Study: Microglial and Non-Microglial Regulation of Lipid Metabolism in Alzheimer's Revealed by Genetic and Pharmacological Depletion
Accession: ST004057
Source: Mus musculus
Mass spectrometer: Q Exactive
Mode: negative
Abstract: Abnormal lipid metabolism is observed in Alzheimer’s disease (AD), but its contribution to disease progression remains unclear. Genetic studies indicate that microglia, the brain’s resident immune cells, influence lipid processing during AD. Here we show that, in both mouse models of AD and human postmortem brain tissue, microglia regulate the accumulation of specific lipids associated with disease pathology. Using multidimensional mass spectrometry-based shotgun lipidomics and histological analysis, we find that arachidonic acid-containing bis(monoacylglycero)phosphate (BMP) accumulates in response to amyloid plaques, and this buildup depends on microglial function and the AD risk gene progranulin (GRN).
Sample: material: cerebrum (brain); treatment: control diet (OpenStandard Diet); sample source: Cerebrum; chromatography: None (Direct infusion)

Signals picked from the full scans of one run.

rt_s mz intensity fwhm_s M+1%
2 750.416 3.6e6 5 40
2 768.427 3.0e6 11 40
2 786.393 2.3e6 5 40
2 870.462 3.4e5 4 -
2 802.388 3.2e5 5 42
2 766.411 2.0e5 4 -
2 784.422 1.5e5 10 -
2 635.354 3.2e4 4 -
3 670.940 5.4e4 9 -
3 870.925 4.6e4 10 -
3 712.368 3.0e4 4 -
3 738.943 2.9e4 4 -
4 827.516 5.1e4 3 -
4 774.525 3.7e4 4 -
4 776.413 3.2e4 8 -
4 552.270 2.8e4 28 -
5 620.943 4.0e4 11 -
5 652.949 2.7e4 8 -
5 796.444 2.6e4 14 -
5 886.920 4.4e4 6 -
5 577.439 4.1e4 5 -
5 785.549 3.3e4 15 -
5 906.924 3.2e4 5 -
5 768.390 2.7e4 19 -
6 639.296 3.5e4 9 -
6 740.425 2.9e4 4 -
6 686.950 2.9e4 8 -
7 554.951 6.7e4 12 -
7 769.391 2.5e4 3 -
8 586.957 3.7e4 10 -
8 868.559 2.9e4 32 -
8 573.327 2.7e4 11 -
8 766.568 2.3e4 5 -
8 829.386 2.7e4 6 -
8 649.369 2.6e4 4 -
9 620.416 4.0e4 7 -
9 809.514 3.7e4 20 -
9 741.376 3.1e4 14 -
9 825.452 2.9e4 7 -
9 957.785 2.7e4 3 81
